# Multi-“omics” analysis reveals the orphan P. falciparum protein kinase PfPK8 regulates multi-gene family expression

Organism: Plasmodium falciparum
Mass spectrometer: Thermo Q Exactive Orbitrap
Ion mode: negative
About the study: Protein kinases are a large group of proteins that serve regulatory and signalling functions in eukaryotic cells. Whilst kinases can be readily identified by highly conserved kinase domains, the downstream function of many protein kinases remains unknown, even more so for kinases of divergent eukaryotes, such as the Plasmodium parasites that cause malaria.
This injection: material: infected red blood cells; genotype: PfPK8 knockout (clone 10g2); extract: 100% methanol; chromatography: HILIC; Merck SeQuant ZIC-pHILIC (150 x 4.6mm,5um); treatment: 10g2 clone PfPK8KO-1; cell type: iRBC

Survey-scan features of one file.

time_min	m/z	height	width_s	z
7.74	91.022	5.0e5	9	-
7.74	749.545	4.6e5	8	1
7.74	761.546	4.2e5	8	1
7.74	735.530	4.2e5	8	1
7.74	127.051	2.9e5	9	-
7.74	173.118	2.8e5	9	-
7.74	777.577	2.7e5	10	1
7.74	241.108	2.4e5	10	-
7.74	616.469	2.4e5	9	1
7.74	311.169	2.1e5	28	-
7.74	257.140	2.1e5	8	-
7.74	294.180	1.8e5	63	-
7.74	152.018	1.7e5	77	-
7.74	183.103	1.7e5	7	-
7.74	155.072	1.7e5	21	-
7.74	860.606	1.3e5	5	-
7.74	448.230	1.3e5	8	-
7.74	312.229	1.2e5	5	-
7.74	271.119	1.2e5	11	-
7.74	155.108	1.2e5	12	-
7.74	313.238	1.1e5	6	-
7.74	222.086	1.0e5	16	-
7.74	243.124	1.0e5	15	-
7.74	110.025	9.9e4	10	-
7.74	501.329	9.7e4	6	-
7.74	327.253	9.6e4	7	-
7.74	315.145	8.7e4	14	-
7.74	259.118	8.2e4	11	-
7.74	201.150	8.0e4	7	-
7.74	255.088	7.9e4	7	-
7.74	272.150	7.0e4	5	-
7.74	211.061	6.4e4	6	-
7.76	242.176	4.1e5	6	-
7.76	185.119	2.4e5	8	-
7.76	187.134	2.2e5	10	-
7.76	197.082	1.8e5	9	-
7.76	619.289	1.7e5	4	-
7.76	299.222	1.5e5	5	-
7.76	211.098	1.4e5	5	-
7.76	163.123	1.3e5	8	-
7.76	225.114	1.2e5	9	-
7.76	260.129	1.1e5	7	-
7.76	342.140	1.0e5	5	-
7.76	273.134	1.0e5	13	-
7.76	301.129	9.2e4	9	-
7.76	140.072	8.9e4	6	-
7.76	213.150	8.8e4	31	-
7.76	287.114	7.5e4	14	-
7.77	540.331	4.9e5	5	-
7.77	173.082	4.2e5	10	-
7.77	522.284	4.2e5	7	-
7.77	213.077	3.7e5	7	-
7.77	542.347	3.6e5	5	-
7.77	582.342	3.5e5	6	1
7.77	227.093	3.3e5	7	-
7.77	448.308	3.0e5	4	-
7.77	245.103	3.0e5	6	-
7.77	476.278	2.9e5	5	-
7.77	169.087	2.8e5	6	-
7.77	568.363	2.6e5	4	-
7.77	173.045	2.6e5	7	-
7.77	313.214	2.4e5	5	-
7.77	465.309	2.4e5	7	-
7.77	149.108	2.2e5	5	-
7.77	426.297	2.2e5	5	-
7.77	229.108	2.0e5	11	-
7.77	500.278	1.9e5	4	-
7.77	464.313	1.9e5	6	-
7.77	228.160	1.8e5	6	-
7.77	238.072	1.8e5	4	-
7.77	595.289	1.6e5	4	-
7.77	286.177	1.6e5	4	-
7.77	217.108	1.5e5	10	-
7.77	436.283	1.4e5	4	-
7.77	125.061	9.2e4	5	-
7.77	203.092	8.5e4	9	-
7.77	471.318	8.1e4	5	-
7.77	231.124	7.8e4	8	-
7.77	139.077	7.7e4	6	-
7.77	111.045	6.5e4	14	-
7.77	438.297	6.2e4	5	-
7.77	135.045	5.7e4	6	-
7.79	271.167	4.9e5	5	-
7.79	152.072	4.5e5	5	-
7.79	215.093	4.4e5	13	-
7.79	470.255	4.4e5	6	2
7.79	1031.556	4.3e5	4	1
7.79	413.241	4.3e5	5	-
7.79	221.093	4.3e5	6	-
7.79	180.016	4.0e5	4	-
7.79	159.103	3.9e5	5	-
7.79	468.246	3.8e5	4	-
7.79	142.100	3.7e5	5	-
7.79	272.161	3.7e5	3	-
7.79	366.214	3.6e5	5	-
7.79	187.061	3.6e5	5	-
7.79	257.176	3.6e5	4	-
7.79	270.182	3.6e5	5	-
7.79	411.275	3.5e5	3	-
7.79	199.061	3.4e5	6	-
